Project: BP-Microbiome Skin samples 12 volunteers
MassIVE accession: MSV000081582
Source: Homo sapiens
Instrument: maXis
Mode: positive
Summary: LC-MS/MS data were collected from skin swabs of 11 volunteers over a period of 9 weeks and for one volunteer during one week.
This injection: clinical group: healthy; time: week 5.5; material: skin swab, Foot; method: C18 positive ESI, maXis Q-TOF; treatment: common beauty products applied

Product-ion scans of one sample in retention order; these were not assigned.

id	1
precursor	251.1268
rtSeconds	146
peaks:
	90.975(50)
	117.094(65)
	164.031(67)
	175.049(65)
	209.078(20)
	251.129(100)

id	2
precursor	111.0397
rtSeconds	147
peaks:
	79.014(86)
	88.022(83)
	99.010(100)

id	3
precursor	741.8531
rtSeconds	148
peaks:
	228.138(54)
	229.096(44)
	269.161(44)
	270.121(44)
	286.115(43)
	379.167(49)
	431.221(41)
	502.185(45)
	735.062(67)
	741.846(100)

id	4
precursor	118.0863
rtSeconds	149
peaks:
	118.086(100)
	118.110(24)

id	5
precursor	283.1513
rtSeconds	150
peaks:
	167.142(25)
	226.169(32)
	235.032(32)
	239.038(39)
	242.020(31)
	249.851(27)
	266.266(25)
	280.074(36)
	281.167(26)
	283.151(100)

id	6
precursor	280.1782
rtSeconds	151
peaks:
	95.084(30)
	105.979(32)
	120.079(100)
	120.101(22)
	123.078(22)
	132.101(24)
	173.076(25)
	223.008(23)
	244.122(21)
	262.130(24)

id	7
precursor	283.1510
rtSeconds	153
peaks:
	109.062(26)
	147.081(27)
	225.151(27)
	259.100(26)
	260.090(56)
	267.179(25)
	268.073(31)
	268.118(29)
	273.105(33)
	283.153(100)

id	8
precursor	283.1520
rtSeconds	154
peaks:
	90.888(26)
	137.034(25)
	140.000(24)
	251.090(33)
	252.096(27)
	253.085(34)
	258.896(25)
	260.103(22)
	265.142(39)
	283.151(100)

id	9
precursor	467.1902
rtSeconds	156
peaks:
	86.095(25)
	193.084(42)
	215.132(32)
	216.083(30)
	236.130(37)
	281.140(36)
	329.175(27)
	423.078(35)
	455.908(27)
	467.192(100)

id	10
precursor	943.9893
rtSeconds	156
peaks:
	177.093(28)
	283.087(27)
	310.106(27)
	360.969(32)
	385.233(33)
	424.125(24)
	483.181(31)
	609.077(23)
	776.960(28)
	943.985(100)

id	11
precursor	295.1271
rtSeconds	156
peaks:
	115.117(23)
	121.035(21)
	183.106(21)
	222.118(21)
	276.192(23)
	277.120(22)
	277.164(22)
	279.086(21)
	293.136(22)
	295.131(100)

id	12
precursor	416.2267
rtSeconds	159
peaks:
	88.047(28)
	133.084(31)
	155.082(37)
	177.114(50)
	202.126(28)
	210.077(31)
	221.160(32)
	223.100(30)
	351.238(30)
	416.230(100)

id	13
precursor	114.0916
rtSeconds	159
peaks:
	113.040(42)
	114.053(44)
	114.092(100)

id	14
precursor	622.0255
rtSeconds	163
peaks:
	120.070(27)
	161.063(30)
	325.162(27)
	392.674(27)
	409.136(29)
	447.130(27)
	555.696(27)
	600.049(32)
	620.062(29)
	622.031(100)

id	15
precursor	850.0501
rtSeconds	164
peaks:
	230.920(30)
	392.159(32)
	481.042(30)
	514.997(25)
	519.006(26)
	713.225(25)
	786.369(34)
	808.007(100)
	839.770(27)
	850.042(35)

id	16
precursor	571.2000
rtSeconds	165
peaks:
	163.116(38)
	181.046(100)
	219.103(37)
	303.098(45)
	351.022(35)
	359.162(36)
	415.103(49)
	429.060(35)
	473.022(42)
	565.283(50)

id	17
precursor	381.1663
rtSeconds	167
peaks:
	101.070(31)
	139.052(36)
	150.873(32)
	161.005(39)
	168.032(29)
	250.199(24)
	273.121(27)
	309.217(32)
	346.234(23)
	381.166(100)

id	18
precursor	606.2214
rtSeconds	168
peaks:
	163.039(30)
	189.091(27)
	217.093(28)
	250.114(62)
	290.096(26)
	307.099(28)
	549.429(28)
	554.160(28)
	588.737(28)
	606.225(100)

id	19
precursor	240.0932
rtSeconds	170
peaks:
	125.102(31)
	127.924(14)
	155.102(18)
	159.079(25)
	163.111(22)
	171.136(15)
	178.126(21)
	215.024(29)
	224.117(18)
	240.091(100)

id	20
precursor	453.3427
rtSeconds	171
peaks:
	228.162(34)
	235.132(36)
	237.786(36)
	305.373(32)
	316.071(37)
	339.278(33)
	435.324(81)
	438.192(32)
	450.689(37)
	453.344(100)

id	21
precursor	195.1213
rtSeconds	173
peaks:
	101.060(40)
	109.062(54)
	133.085(34)
	154.120(100)
	154.981(32)
	176.979(35)
	179.091(46)

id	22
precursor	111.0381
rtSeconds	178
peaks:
	81.939(48)
	96.007(91)
	99.012(100)

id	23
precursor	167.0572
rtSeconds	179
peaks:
	98.000(44)
	115.974(45)
	123.065(47)
	125.991(77)
	131.068(45)
	133.085(53)
	146.031(48)
	149.053(50)
	151.097(74)
	167.057(100)

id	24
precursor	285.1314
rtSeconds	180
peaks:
	109.104(41)
	127.076(41)
	127.111(39)
	151.078(41)
	171.058(44)
	223.213(43)
	242.988(44)
	267.133(40)
	269.115(41)
	285.128(100)

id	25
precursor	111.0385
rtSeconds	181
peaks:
	90.946(36)
	99.013(100)

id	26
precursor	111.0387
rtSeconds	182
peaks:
	78.049(3)
	87.005(34)
	88.024(100)
	91.024(40)
	97.028(38)

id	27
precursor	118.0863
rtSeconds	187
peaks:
	117.068(18)
	117.445(21)
	117.963(20)
	118.088(100)
	118.291(5)

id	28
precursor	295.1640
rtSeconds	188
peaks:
	93.071(23)
	114.064(27)
	139.050(84)
	139.108(30)
	150.039(25)
	165.128(26)
	166.084(23)
	263.164(26)
	268.078(23)
	295.163(100)

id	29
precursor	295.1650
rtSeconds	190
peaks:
	97.046(8)
	121.038(10)
	139.049(21)
	177.065(8)
	179.152(6)
	214.133(7)
	231.020(6)
	250.177(6)
	277.151(6)
	295.166(100)

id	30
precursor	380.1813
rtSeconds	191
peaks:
	101.058(48)
	157.089(46)
	189.109(50)
	193.075(50)
	243.146(43)
	248.142(100)
	265.180(49)
	287.135(43)
	346.223(47)
	370.737(43)

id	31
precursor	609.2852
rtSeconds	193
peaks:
	167.075(88)
	233.078(97)
	233.119(65)
	259.136(50)
	265.105(67)
	349.166(54)
	401.155(52)
	421.176(100)
	453.199(51)
	597.034(72)

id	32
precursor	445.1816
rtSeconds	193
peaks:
	119.090(72)
	125.057(85)
	135.079(67)
	140.061(67)
	185.170(83)
	191.144(100)
	213.155(93)
	297.035(92)
	406.247(72)
	428.990(75)

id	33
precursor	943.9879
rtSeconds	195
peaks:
	177.093(31)
	230.090(34)
	286.953(38)
	438.042(33)
	461.169(41)
	467.187(33)
	467.277(32)
	547.837(32)
	837.105(32)
	943.985(100)

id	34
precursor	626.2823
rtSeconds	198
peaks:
	217.078(53)
	223.079(52)
	249.100(59)
	279.139(100)
	297.152(87)
	315.168(90)
	344.147(62)
	381.186(51)
	393.166(64)
	442.129(50)

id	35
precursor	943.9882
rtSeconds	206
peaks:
	223.103(27)
	315.118(23)
	329.200(21)
	503.165(22)
	523.145(25)
	598.881(22)
	750.862(26)
	757.101(23)
	876.779(28)
	943.988(100)

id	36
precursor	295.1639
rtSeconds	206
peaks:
	90.975(28)
	112.085(28)
	121.040(31)
	137.094(29)
	155.065(27)
	155.105(28)
	179.104(27)
	259.159(47)
	277.155(36)
	295.162(100)

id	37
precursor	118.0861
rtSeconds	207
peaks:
	116.961(22)
	117.917(26)
	118.086(100)
	118.122(25)

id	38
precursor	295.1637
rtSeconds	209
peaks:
	121.037(23)
	135.079(22)
	139.052(23)
	209.081(21)
	241.031(24)
	245.153(20)
	276.146(19)
	277.156(50)
	278.150(19)
	295.168(100)

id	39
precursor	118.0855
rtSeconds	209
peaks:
	96.584(32)
	118.085(100)

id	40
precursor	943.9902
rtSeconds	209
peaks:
	231.111(22)
	292.067(18)
	303.064(21)
	323.129(24)
	367.026(20)
	597.180(19)
	645.100(21)
	781.216(21)
	928.381(20)
	943.990(100)

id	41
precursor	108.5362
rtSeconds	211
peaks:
	89.511(6)
	91.056(37)
	97.514(100)
	97.534(21)
	97.630(9)
	97.689(13)
	98.043(19)
	98.414(7)
	98.509(49)
	99.089(13)

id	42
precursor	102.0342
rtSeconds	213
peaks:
	90.522(40)
	99.531(100)

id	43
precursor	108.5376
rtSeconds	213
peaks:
	87.001(100)
	91.965(84)
	96.009(86)
	96.057(28)
	98.016(28)

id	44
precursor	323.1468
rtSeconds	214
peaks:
	119.099(18)
	123.115(16)
	153.130(17)
	188.105(14)
	238.915(16)
	261.111(15)
	281.177(17)
	289.129(16)
	317.107(17)
	323.148(100)

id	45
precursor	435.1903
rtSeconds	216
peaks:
	107.049(16)
	108.052(9)
	121.039(45)
	124.044(7)
	133.066(10)
	133.108(8)
	253.182(11)
	417.181(25)
	418.195(11)
	435.190(100)

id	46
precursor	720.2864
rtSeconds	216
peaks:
	181.047(100)
	245.075(45)
	245.156(63)
	247.131(43)
	296.097(45)
	305.168(46)
	546.531(49)
	682.153(50)
	717.378(44)
	718.726(52)

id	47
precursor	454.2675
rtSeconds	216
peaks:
	121.066(30)
	217.108(52)
	261.131(100)
	305.160(43)
	349.187(49)
	417.243(30)
	432.956(30)
	437.234(55)
	438.245(30)
	454.264(50)

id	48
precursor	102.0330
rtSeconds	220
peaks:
	84.961(88)
	88.020(100)
	88.957(25)
	91.022(68)
	97.030(78)
	98.045(22)

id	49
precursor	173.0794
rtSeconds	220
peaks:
	85.027(45)
	92.061(60)
	127.111(28)
	137.096(88)
	142.106(5)
	155.106(100)
	173.076(68)

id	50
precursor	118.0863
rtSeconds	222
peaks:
	76.008(14)
	118.086(100)

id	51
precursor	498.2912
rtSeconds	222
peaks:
	155.065(25)
	173.081(40)
	183.101(27)
	196.109(25)
	217.107(26)
	276.195(27)
	419.271(27)
	437.218(36)
	481.291(27)
	498.284(100)

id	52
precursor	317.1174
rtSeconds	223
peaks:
	105.033(75)
	107.054(98)
	150.068(75)
	217.043(100)
	218.971(95)
	231.011(79)
	237.118(71)
	255.043(84)
	284.168(56)
	299.142(78)

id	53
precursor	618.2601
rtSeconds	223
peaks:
	125.098(78)
	132.094(77)
	181.050(96)
	244.140(77)
	297.024(100)
	317.380(79)
	479.561(83)
	503.245(79)
	615.253(86)
	618.252(95)

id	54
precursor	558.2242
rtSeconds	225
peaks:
	123.045(41)
	137.057(33)
	140.067(100)
	175.038(48)
	197.060(33)
	215.135(31)
	228.093(35)
	289.133(49)
	373.264(33)
	404.126(41)

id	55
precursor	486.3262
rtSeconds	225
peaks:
	114.104(17)
	117.090(16)
	173.061(17)
	173.119(17)
	178.118(17)
	279.091(16)
	352.999(16)
	385.238(17)
	425.211(22)
	486.327(100)

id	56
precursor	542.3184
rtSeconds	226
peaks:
	109.062(23)
	215.114(21)
	217.111(32)
	249.122(23)
	337.115(25)
	396.224(23)
	404.942(22)
	525.282(32)
	540.266(25)
	542.316(100)

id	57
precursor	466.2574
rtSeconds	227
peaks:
	91.056(70)
	102.068(64)
	124.081(67)
	133.082(66)
	177.109(100)
	221.140(70)
	293.203(67)
	447.235(66)
	451.272(93)
	464.281(67)

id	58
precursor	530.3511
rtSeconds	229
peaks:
	89.062(22)
	125.060(23)
	127.075(25)
	130.098(23)
	143.108(20)
	188.155(21)
	233.083(20)
	368.230(20)
	491.325(21)
	530.349(100)

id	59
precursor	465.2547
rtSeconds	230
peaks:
	101.096(41)
	121.040(44)
	150.103(54)
	229.045(40)
	233.155(57)
	245.139(100)
	309.165(49)
	394.181(50)
	423.029(40)
	431.234(57)

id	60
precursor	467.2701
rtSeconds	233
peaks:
	83.104(36)
	135.058(25)
	139.053(25)
	153.096(36)
	296.073(27)
	405.154(34)
	431.225(38)
	448.254(26)
	465.245(38)
	467.273(100)

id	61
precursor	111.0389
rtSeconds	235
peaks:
	79.018(34)
	88.023(52)
	96.011(80)
	97.030(42)
	99.012(100)
	100.036(62)

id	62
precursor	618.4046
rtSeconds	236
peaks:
	104.106(39)
	107.091(32)
	107.963(32)
	137.073(33)
	183.106(33)
	247.928(35)
	325.198(32)
	399.150(31)
	431.180(34)
	618.402(100)

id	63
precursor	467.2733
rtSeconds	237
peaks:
	139.052(38)
	159.114(28)
	163.113(23)
	215.149(22)
	261.137(23)
	271.105(27)
	283.140(21)
	329.063(23)
	432.221(24)
	467.276(100)

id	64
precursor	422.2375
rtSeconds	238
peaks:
	80.949(92)
	111.081(78)
	155.100(74)
	177.088(85)
	213.105(100)
	227.137(79)
	243.121(98)
	335.229(82)
	403.257(66)
	416.110(71)

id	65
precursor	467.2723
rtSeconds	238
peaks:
	95.060(14)
	121.039(16)
	157.122(14)
	199.127(21)
	289.045(14)
	349.159(21)
	423.274(14)
	449.279(18)
	465.236(16)
	467.270(100)

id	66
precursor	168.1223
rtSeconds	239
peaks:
	91.055(35)
	108.913(33)
	125.984(40)
	141.051(33)
	149.023(37)
	150.010(22)
	151.097(100)
	152.101(47)

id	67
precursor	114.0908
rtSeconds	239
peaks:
	98.002(40)
	114.093(100)

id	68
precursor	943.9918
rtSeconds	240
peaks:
	151.039(22)
	161.066(22)
	167.070(22)
	255.065(22)
	341.155(23)
	536.216(32)
	740.429(22)
	818.312(22)
	942.462(32)
	943.985(100)

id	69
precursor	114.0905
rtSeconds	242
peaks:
	102.516(25)
	114.092(100)

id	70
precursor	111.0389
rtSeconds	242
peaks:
	79.015(70)
	87.001(71)
	88.026(92)
	97.030(74)
	99.013(100)
	99.095(37)
	108.021(79)

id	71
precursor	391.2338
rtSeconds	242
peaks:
	95.084(45)
	106.046(59)
	127.080(59)
	143.113(70)
	171.105(91)
	193.123(46)
	245.137(70)
	281.160(56)
	373.220(100)
	374.224(56)

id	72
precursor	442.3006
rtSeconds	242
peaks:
	103.074(59)
	143.106(59)
	147.102(55)
	149.102(54)
	291.130(58)
	338.111(55)
	409.177(48)
	425.264(49)
	426.314(54)
	442.300(100)

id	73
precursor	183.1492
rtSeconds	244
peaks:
	141.960(100)
	144.004(43)
	149.058(62)
	156.136(47)
	159.969(53)
	160.076(50)
	162.013(43)
	163.978(53)
	164.120(66)
	165.026(79)

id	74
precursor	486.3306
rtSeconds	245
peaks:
	89.059(20)
	102.060(20)
	103.076(27)
	109.083(22)
	147.102(45)
	221.115(21)
	365.132(23)
	425.236(21)
	443.828(26)
	486.327(100)

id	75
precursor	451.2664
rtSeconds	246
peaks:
	125.111(88)
	134.115(91)
	140.069(83)
	141.092(86)
	199.130(73)
	221.121(80)
	229.146(81)
	309.112(70)
	449.247(73)
	451.262(100)

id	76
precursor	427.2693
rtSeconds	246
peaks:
	101.060(39)
	125.091(46)
	135.077(62)
	355.247(44)
	359.247(39)
	369.147(38)
	395.299(39)
	425.100(42)
	425.272(51)
	427.267(100)

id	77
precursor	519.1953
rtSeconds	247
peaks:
	153.091(43)
	163.075(49)
	188.144(34)
	199.057(44)
	239.084(36)
	243.094(36)
	259.203(39)
	340.070(42)
	460.163(45)
	519.195(100)

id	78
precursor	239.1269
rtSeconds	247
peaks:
	124.059(55)
	133.090(61)
	142.159(27)
	163.077(100)
	164.074(51)
	179.101(65)
	195.128(61)
	198.136(60)
	203.868(78)
	221.050(38)

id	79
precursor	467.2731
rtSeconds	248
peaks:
	109.064(20)
	139.048(32)
	160.129(22)
	251.127(27)
	277.148(21)
	381.909(22)
	410.421(22)
	449.268(34)
	465.245(29)
	467.273(100)

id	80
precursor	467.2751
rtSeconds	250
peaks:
	139.050(37)
	147.107(20)
	187.139(17)
	191.081(20)
	205.122(22)
	309.822(23)
	376.983(19)
	390.456(18)
	449.270(29)
	467.277(100)

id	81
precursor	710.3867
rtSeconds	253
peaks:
	167.108(29)
	221.124(25)
	233.133(22)
	234.135(37)
	278.188(100)
	279.193(37)
	281.090(29)
	502.421(34)
	569.170(32)
	623.716(24)

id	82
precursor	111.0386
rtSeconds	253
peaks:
	88.024(42)
	90.524(29)
	98.512(100)
	100.527(37)
	102.032(39)

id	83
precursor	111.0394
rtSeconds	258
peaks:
	90.527(100)
	98.508(47)
	98.558(16)
	99.016(42)
	99.032(18)
	99.529(33)
	99.702(9)
	108.519(48)
	108.538(53)

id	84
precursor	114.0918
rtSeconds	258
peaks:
	114.068(10)
	114.092(100)

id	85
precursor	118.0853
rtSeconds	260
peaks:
	100.607(31)
	118.085(100)

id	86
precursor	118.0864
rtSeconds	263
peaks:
	113.538(10)
	118.086(100)

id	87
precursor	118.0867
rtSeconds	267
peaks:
	107.699(15)
	118.086(100)

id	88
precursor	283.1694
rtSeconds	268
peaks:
	95.084(50)
	107.049(89)
	133.063(22)
	133.104(28)
	147.078(23)
	148.086(24)
	266.152(29)
	266.182(31)
	267.162(30)
	283.174(100)

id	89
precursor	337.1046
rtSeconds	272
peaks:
	84.977(34)
	97.103(60)
	123.080(48)
	146.063(37)
	157.082(36)
	202.833(41)
	275.208(55)
	319.292(35)
	335.178(47)
	337.100(100)

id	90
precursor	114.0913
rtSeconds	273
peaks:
	104.015(28)
	114.091(100)

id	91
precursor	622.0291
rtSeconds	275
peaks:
	137.099(55)
	270.055(65)
	285.111(63)
	289.846(55)
	301.899(54)
	396.236(59)
	540.030(63)
	563.196(54)
	619.320(58)
	622.027(100)

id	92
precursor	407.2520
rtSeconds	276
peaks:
	83.022(16)
	101.059(16)
	139.048(47)
	140.045(17)
	201.135(19)
	205.199(18)
	206.197(16)
	369.777(18)
	401.668(19)
	407.254(100)

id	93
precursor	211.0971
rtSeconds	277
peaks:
	82.079(41)
	93.069(75)
	98.069(44)
	149.057(100)
	149.130(43)
	177.164(55)
	191.084(45)
	193.122(45)
	195.033(42)
	195.121(83)

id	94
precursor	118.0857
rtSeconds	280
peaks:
	118.037(25)
	118.087(100)
	118.172(3)
	118.261(6)
	118.304(5)
	118.425(6)
	118.516(15)

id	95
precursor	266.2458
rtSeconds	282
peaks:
	115.074(48)
	158.060(49)
	231.165(30)
	245.047(29)
	247.171(55)
	249.207(33)
	251.147(43)
	251.188(32)
	266.242(100)

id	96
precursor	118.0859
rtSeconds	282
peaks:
	118.087(100)
	118.120(14)

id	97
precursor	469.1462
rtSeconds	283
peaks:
	176.121(24)
	195.106(18)
	225.109(20)
	233.077(18)
	381.097(17)
	388.444(19)
	436.288(23)
	466.242(18)
	467.247(17)
	469.151(100)

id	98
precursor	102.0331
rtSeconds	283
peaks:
	79.022(41)
	97.028(100)
	100.012(48)

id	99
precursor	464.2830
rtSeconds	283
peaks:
	123.082(65)
	133.063(50)
	149.026(100)
	149.060(63)
	193.084(75)
	194.093(63)
	198.867(60)
	212.093(53)
	241.144(69)
	281.097(52)

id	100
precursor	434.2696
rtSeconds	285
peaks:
	97.067(50)
	107.085(47)
	121.038(49)
	140.988(57)
	179.112(48)
	227.130(49)
	240.229(50)
	245.194(56)
	365.278(100)
	399.231(52)

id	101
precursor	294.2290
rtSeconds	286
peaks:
	124.088(63)
	158.963(43)
	171.137(100)
	172.134(45)
	193.015(48)
	193.081(51)
	238.117(55)
	275.195(44)
	277.214(55)
	292.122(65)

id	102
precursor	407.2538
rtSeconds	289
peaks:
	121.042(26)
	139.051(63)
	140.050(12)
	143.141(11)
	185.137(13)
	269.229(12)
	331.064(12)
	381.897(15)
	405.210(17)
	407.253(100)

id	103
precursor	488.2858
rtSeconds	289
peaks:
	95.084(43)
	139.099(41)
	193.106(46)
	227.129(100)
	246.141(47)
	283.144(44)
	313.166(44)
	332.034(48)
	453.252(50)
	453.341(61)

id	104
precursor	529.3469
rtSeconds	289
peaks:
	97.052(18)
	154.049(18)
	168.109(21)
	206.051(18)
	207.131(17)
	247.146(21)
	251.090(20)
	424.486(23)
	494.300(19)
	529.347(100)

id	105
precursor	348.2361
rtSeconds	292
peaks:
	134.057(50)
	151.098(61)
	163.121(55)
	183.095(46)
	195.103(65)
	214.046(54)
	293.237(44)
	313.204(100)
	314.208(48)
	331.190(55)

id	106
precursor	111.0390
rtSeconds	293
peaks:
	80.021(69)
	87.001(15)
	89.025(55)
	96.007(53)
	97.026(100)
	99.014(43)
	100.029(58)
	106.042(80)
	111.039(66)

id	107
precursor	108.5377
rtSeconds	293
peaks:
	98.512(100)
	106.282(5)

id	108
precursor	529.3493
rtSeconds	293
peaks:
	133.085(22)
	164.067(20)
	289.173(24)
	318.848(19)
	379.748(22)
	380.213(20)
	405.253(21)
	498.502(19)
	518.997(18)
	529.350(100)

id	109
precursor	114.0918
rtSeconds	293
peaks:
	104.005(23)
	114.090(100)

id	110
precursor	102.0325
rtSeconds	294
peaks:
	79.016(100)
	82.022(34)
	88.020(31)
	97.030(38)

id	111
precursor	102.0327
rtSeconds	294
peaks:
	90.525(100)
	97.031(32)
	99.531(48)
	99.547(12)
	99.592(10)

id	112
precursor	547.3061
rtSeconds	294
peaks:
	161.098(65)
	185.781(76)
	214.118(68)
	217.189(69)
	227.130(76)
	230.154(82)
	340.942(82)
	341.196(100)
	530.312(80)
	534.009(66)

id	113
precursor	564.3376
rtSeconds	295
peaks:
	156.099(70)
	197.082(67)
	217.148(72)
	279.818(80)
	287.182(71)
	383.203(72)
	387.196(78)
	416.240(69)
	506.318(65)
	547.323(100)

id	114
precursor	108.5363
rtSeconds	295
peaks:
	87.003(38)
	89.502(11)
	98.513(100)
	98.581(8)

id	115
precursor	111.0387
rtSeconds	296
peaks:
	89.573(15)
	97.026(27)
	98.511(100)
	99.527(35)
	100.127(26)

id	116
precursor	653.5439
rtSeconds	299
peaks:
	155.073(17)
	173.076(17)
	250.253(16)
	291.157(18)
	337.231(15)
	338.265(100)
	338.338(15)
	339.271(16)
	398.233(17)
	591.916(18)

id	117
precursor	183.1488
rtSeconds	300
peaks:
	113.962(39)
	116.075(46)
	124.015(42)
	139.075(42)
	143.997(50)
	156.135(41)
	159.971(68)
	162.006(50)
	168.089(47)
	183.150(100)

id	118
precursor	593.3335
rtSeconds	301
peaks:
	123.082(68)
	188.105(77)
	227.128(100)
	387.197(74)
	397.219(85)
	399.227(71)
	439.263(81)
	529.407(65)
	531.169(64)
	557.298(82)
